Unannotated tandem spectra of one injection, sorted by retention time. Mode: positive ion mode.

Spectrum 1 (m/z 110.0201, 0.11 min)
**Strong** 87.0041
**Weak** 97.0095, 96.0093, 88.0232, 88.0042, 86.0069, 81.0700, 79.0181, 77.9989, 72.9373, 67.0546, 56.9653

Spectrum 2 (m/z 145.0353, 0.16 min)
**Strong** 122.0193, 121.9662, 102.9703, 84.9598
**Weak** 120.9809, 103.9557, 97.0076, 85.9632, 85.0285, 62.9295, 56.9652

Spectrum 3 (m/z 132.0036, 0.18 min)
**Strong** 125.9611, 122.0193, 113.9637, 107.9505, 99.0033, 90.9477, 72.9374, 71.9296
**Weak** 108.9582, 97.0078, 89.9400, 88.0042, 86.0964, 72.0810

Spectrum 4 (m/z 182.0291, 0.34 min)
**Strong** 159.9693, 159.0133, 131.9743, 130.9821, 113.9638
**Weak** 160.0136, 156.9976, 144.9976, 141.9587, 136.1121, 136.0757, 116.9663, 90.9477, 72.9374

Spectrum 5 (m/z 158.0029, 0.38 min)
**Strong** 146.9614, 128.9508, 125.0026, 106.9919, 97.0077, 55.9349
**Weak** 153.9560, 135.9455, 125.9611, 111.9684, 107.9504, 90.9478, 88.9684, 78.9972

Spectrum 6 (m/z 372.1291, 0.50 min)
**Strong** 372.1288, 260.0679, 232.0731, 167.0941, 91.0573
**Weak** 340.1028, 328.1368, 296.1136, 285.0088, 261.0709, 166.0861, 147.0652, 140.0681, 73.0471

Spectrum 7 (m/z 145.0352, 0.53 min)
**Strong** 122.0192, 121.9662, 102.9702, 84.9598
**Weak** 120.9808, 103.9557, 100.0758, 99.0441, 97.0077, 85.0285, 81.0702, 71.0494, 62.9294, 56.9652

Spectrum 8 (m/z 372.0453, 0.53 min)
**Strong** 260.0680, 232.0734, 91.0574
**Weak** 285.0095, 261.0707, 233.0764, 167.0942, 129.0542, 73.0471

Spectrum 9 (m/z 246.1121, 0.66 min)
**Strong** 246.1118, 201.0949, 200.0918, 155.0896, 154.0862, 126.0915
**Weak** 228.0658, 215.0894, 187.0990, 184.0968, 182.0812, 172.0755, 98.0597, 71.0493

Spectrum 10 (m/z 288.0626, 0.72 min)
**Strong** 288.0615, 237.9082, 224.0914, 220.9349, 90.9767
**Weak** 244.0964, 242.1022, 226.8932, 225.0950, 212.0919, 184.0757, 154.0856, 113.0593, 111.0442

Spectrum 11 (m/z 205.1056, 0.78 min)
**Strong** 205.1064, 177.1105, 176.1071
**Weak** 181.9513, 178.0863, 163.9404, 158.1071, 149.0234, 146.9613, 135.9456, 128.9508, 123.9451, 87.0441, 55.9349

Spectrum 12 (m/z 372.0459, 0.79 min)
**Strong** 278.0772, 260.0680, 232.0735, 91.0575
**Weak** 356.0699, 355.0703, 304.0576, 285.0090, 268.9781, 261.0714, 233.0762, 147.0648, 129.0545, 73.0470

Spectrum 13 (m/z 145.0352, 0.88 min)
**Strong** 122.0192, 121.9661, 102.9702, 84.9598
**Weak** 120.9808, 99.0439, 97.0076, 85.9632, 85.0285, 81.0700, 71.0494, 62.9294, 56.9653

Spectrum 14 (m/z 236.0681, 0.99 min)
**Strong** 236.0684, 213.9227, 192.1020, 90.9766, 55.9349
**Weak** 231.9327, 219.9339, 217.1966, 203.9385, 201.9223, 183.9122, 177.0547, 169.9322, 57.0702

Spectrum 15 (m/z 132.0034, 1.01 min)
**Strong** 125.9610, 122.0192, 113.9637, 99.0032, 90.9477, 72.9374
**Weak** 108.9581, 107.9504, 97.0078, 89.9400, 88.0222, 88.0042, 86.0964, 71.9295

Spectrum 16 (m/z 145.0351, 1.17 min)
**Strong** 122.0192, 121.9661, 102.9702, 84.9598
**Weak** 120.9808, 97.0076, 85.9630, 85.0286, 62.9295, 56.9652

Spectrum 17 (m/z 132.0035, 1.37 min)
**Strong** 125.9610, 122.0192, 113.9637, 99.0032, 90.9477, 72.9374
**Weak** 108.9581, 107.9505, 97.0079, 89.9399, 88.0042, 87.0442, 86.0964, 71.9295

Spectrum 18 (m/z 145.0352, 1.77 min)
**Strong** 122.0192, 121.9662, 102.9703, 84.9598
**Weak** 120.9808, 97.0075, 85.9631, 81.0700, 62.9294, 56.9653

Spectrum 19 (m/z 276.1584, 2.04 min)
**Strong** 276.1588
**Weak** 253.8813, 253.7984, 248.1279, 244.0980, 235.1703, 216.1015, 197.8906, 150.1732, 129.9950, 90.8921

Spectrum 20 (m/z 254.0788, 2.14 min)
**Strong** 254.0794, 231.9331, 213.9227
**Weak** 236.1275, 201.9231, 169.9322, 125.9062, 125.0962, 95.8757, 90.9765, 87.0441, 55.9348, 51.0169

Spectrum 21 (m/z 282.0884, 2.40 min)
**Strong** 282.0895, 206.0391, 158.0067, 124.0869, 108.0443
**Weak** 213.1133, 207.0426, 205.0468, 204.0438, 159.0103, 157.0149, 125.0906, 109.0477, 92.0494

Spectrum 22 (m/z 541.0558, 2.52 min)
**Strong** 271.0313, 156.0113, 108.0443
**Weak** 272.0338, 157.0148, 116.0276, 92.0494

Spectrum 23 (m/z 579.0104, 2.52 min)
**Strong** 363.0115, 344.9997, 308.9868, 301.0721
**Weak** 579.0047, 486.3055, 485.3034, 346.0031, 330.7773, 326.9896, 290.0121, 271.9999, 217.0502, 124.0596

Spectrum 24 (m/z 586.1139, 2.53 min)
**Strong** 271.0313, 156.0113
**Weak** 315.9969, 314.9948, 272.0343, 157.0145, 116.0276, 108.0443, 92.0495

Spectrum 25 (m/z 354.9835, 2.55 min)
**Strong** 345.0004, 310.1291, 278.1027, 165.0544, 138.0918
**Weak** 308.8992, 290.0103, 272.0020, 260.0930, 250.2298, 208.0967, 154.0865, 137.0595, 126.0923

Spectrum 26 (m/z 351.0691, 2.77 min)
**Strong** 351.0693, 205.0846, 173.0947
**Weak** 315.3344, 306.0420, 287.1075, 261.8825, 206.0868, 204.1439, 203.7912, 90.9766

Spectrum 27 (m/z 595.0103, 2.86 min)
**Strong** 310.0019, 308.9990, 308.0044, 307.0017
**Weak** 310.9934, 308.9627

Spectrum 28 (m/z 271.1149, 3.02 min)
**Strong** 271.1155, 266.9107, 248.8998, 192.9107, 156.0115, 108.0444, 84.9597
**Weak** 238.9145, 220.9054, 210.9213, 175.1120, 124.0870, 109.1008, 92.0494

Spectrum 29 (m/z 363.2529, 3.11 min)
**Strong** 158.9643, 149.0233, 90.9764, 57.0703
**Weak** 204.7651, 127.9891, 104.0587, 89.9667, 86.1208, 63.0636

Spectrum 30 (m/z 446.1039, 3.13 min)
**Strong** 446.1049, 286.1298, 254.1407
**Weak** 382.1444, 359.2891, 270.1783, 269.1264, 253.1339, 225.1367, 225.1025, 191.2088, 153.8918, 152.1058, 91.0574

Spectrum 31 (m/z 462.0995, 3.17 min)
**Strong** 462.0994, 150.0914
**Weak** 443.9084, 359.0298, 313.0825, 252.1253, 203.0578, 184.0751, 168.1022, 167.0556, 163.0994, 158.0609, 151.0991, 121.9199

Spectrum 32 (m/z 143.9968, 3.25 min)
**Strong** 122.0192, 121.9662, 102.9702, 88.0232, 84.9598, 79.0181
**Weak** 120.9808, 120.0236, 97.1012, 97.0077, 70.0128, 62.9295, 56.9652

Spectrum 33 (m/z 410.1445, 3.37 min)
**Strong** 378.1513, 377.1469, 289.1304
**Weak** 348.1084, 320.1115, 318.1333, 304.1183, 290.1348, 290.1021, 276.1231, 272.0911, 244.0964, 218.1180, 217.1095

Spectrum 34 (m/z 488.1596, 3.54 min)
**Strong** 488.1599, 252.1257, 156.0769, 150.0915
**Weak** 284.1139, 217.0732, 203.0573, 185.0837, 184.0757, 168.1015, 164.1071, 163.0990, 158.0601, 151.0992

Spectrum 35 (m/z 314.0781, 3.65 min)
**Strong** 314.0797, 245.1031, 158.0067, 157.0808, 156.0768, 108.0443, 92.0494
**Weak** 246.1064, 220.0179, 159.0105, 158.0816, 157.0149, 156.0114, 109.0477

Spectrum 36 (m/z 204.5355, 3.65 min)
**Strong** 202.0333, 193.0281, 170.0525, 161.0473, 156.0114, 108.0444, 93.0573
**Weak** 198.0188, 184.0228, 149.0233, 139.9822, 110.0601, 92.0495, 56.9653

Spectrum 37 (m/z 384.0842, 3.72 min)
**Strong** 384.0836, 320.1133, 294.1330, 266.1383, 234.1126, 101.0599
**Weak** 366.1567, 366.0776, 352.1378, 288.0856, 217.0365, 194.0809, 90.9767, 86.0601

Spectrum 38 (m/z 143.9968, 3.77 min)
**Strong** 122.0193, 121.9662, 102.9703, 88.0232, 84.9598, 79.0181
**Weak** 120.9809, 120.0236, 103.9555, 97.0076, 70.0128, 62.9295, 60.0450, 56.9653

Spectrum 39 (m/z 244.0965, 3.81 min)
**Strong** 244.0969
**Weak** 221.1165, 210.0695, 176.9835, 108.8528, 107.9667, 90.9768, 87.9433

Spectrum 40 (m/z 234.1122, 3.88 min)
**Strong** 234.1124, 217.1071, 173.0811
**Weak** 228.9607, 216.1025, 210.9501, 199.0961, 179.1071, 170.9577, 155.0702, 152.9480, 111.0441, 89.0596, 84.9599

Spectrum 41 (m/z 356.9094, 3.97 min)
**Strong** 312.0857, 298.0704, 220.9346, 90.9766
**Weak** 288.9210, 280.0612

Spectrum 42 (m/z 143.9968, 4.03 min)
**Strong** 122.0192, 121.9661, 102.9702, 88.0232, 84.9598, 79.0180
**Weak** 143.9965, 120.9807, 120.0237, 97.0076, 81.0145, 70.0127, 62.9295, 56.9652

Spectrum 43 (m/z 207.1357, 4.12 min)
**Strong** 143.9968, 125.9862, 102.9702, 84.9597
**Weak** 207.1371, 165.1131, 162.0071, 149.0603, 120.9809, 73.0650

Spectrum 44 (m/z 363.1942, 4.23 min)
**Strong** 290.1017, 272.0913, 149.0233, 90.9766, 57.0703
**Weak** 291.1053, 273.0959, 254.0811, 228.1021, 158.9641

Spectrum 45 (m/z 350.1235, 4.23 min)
**Strong** 317.1257, 289.1302, 271.0834, 243.0880, 167.0934, 166.0861, 163.0995, 138.0914, 90.9767
**Weak** 321.1143, 318.1275, 215.0935, 178.0862, 101.0597

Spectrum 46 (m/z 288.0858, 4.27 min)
**Strong** 274.0705, 256.0602, 220.9346, 90.9766
**Weak** 275.0742, 244.0961

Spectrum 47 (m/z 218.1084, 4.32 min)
**Strong** 218.1090, 203.0854
**Weak** 204.0889, 202.0776, 173.0808, 172.9528, 155.0705, 129.0696, 129.0548, 111.0438, 83.0494, 82.9448, 57.0702

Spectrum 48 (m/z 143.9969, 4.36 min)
**Strong** 122.0192, 121.9661, 102.9702, 88.0232, 84.9598, 79.0180
**Weak** 120.9808, 120.0235, 97.0284, 97.0076, 81.0144, 70.0128, 62.9294, 56.9652

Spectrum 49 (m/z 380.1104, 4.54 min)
**Strong** 380.1099, 334.1044, 312.1223, 90.9766
**Weak** 298.0698, 152.8279, 129.0000, 80.8854, 80.8803, 55.9506

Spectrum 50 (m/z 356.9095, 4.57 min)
**Strong** 328.0816, 288.9220, 284.0904, 220.9348, 90.9766
**Weak** 329.0862, 266.0803, 164.1237, 103.0294, 98.0262, 95.0159

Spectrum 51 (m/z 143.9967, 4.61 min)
**Strong** 122.0192, 121.9661, 102.9703, 88.0232, 84.9598, 79.0180
**Weak** 120.9809, 120.0237, 103.9552, 97.0285, 90.0196, 70.0129, 62.9294, 56.9652

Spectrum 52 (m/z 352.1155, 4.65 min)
**Strong** 352.1156
**Weak** 334.1049, 315.7009, 90.9766, 80.9478

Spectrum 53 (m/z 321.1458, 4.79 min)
**Strong** 321.1453
**Weak** 258.7675, 182.1214, 149.0236, 145.8307, 120.8503

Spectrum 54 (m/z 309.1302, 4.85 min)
**Strong** 309.1303, 282.0757, 238.0856
**Weak** 268.8997, 173.1149, 129.1350, 59.0495

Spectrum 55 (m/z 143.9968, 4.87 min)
**Strong** 122.0192, 121.9662, 102.9703, 88.0232, 84.9598, 79.0181
**Weak** 120.9808, 103.9555, 97.0285, 97.0076, 81.0145, 70.0129, 62.9295, 56.9653

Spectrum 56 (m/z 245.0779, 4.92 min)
**Strong** 245.0784
**Weak** 57.0286, 52.0162

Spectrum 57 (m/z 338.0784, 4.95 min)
**Strong** 320.0886, 195.1952, 171.1375

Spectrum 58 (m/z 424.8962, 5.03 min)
**Strong** 288.9215, 220.9347, 90.9766
**Weak** 317.1090, 150.8878, 77.9111

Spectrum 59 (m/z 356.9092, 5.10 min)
**Strong** 329.1205, 328.1175, 325.1246, 324.1231, 288.9214, 284.0917, 266.0805, 220.9346, 90.9766
**Weak** 311.1104, 310.1073, 296.0905, 252.1014, 158.9631

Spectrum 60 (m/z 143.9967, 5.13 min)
**Strong** 122.0192, 121.9661, 102.9702, 88.0232, 84.9598, 79.0180
**Weak** 120.9808, 120.0239, 103.9553, 97.0284, 90.0195, 70.0128, 62.9294, 56.9652

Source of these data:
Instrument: Q Exactive
Preparation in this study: Fecal samples (200 mg in 1 ml) extracted and analysed by C18 reversed-phase UHPLC on a Thermo Q Exactive in positive mode.
Study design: Human stool samples were stored either dry or in buffer to optimise fecal metabolomics sample handling. Paired samples from the same specimens were compared between the two storage conditions, alongside blanks, washes and standard mixes.
Material: standard mix
Run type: standard
Method: C18 RP UHPLC positive, Q Exactive
Title: Neurogerm Core buffer-stored samples.
Accession: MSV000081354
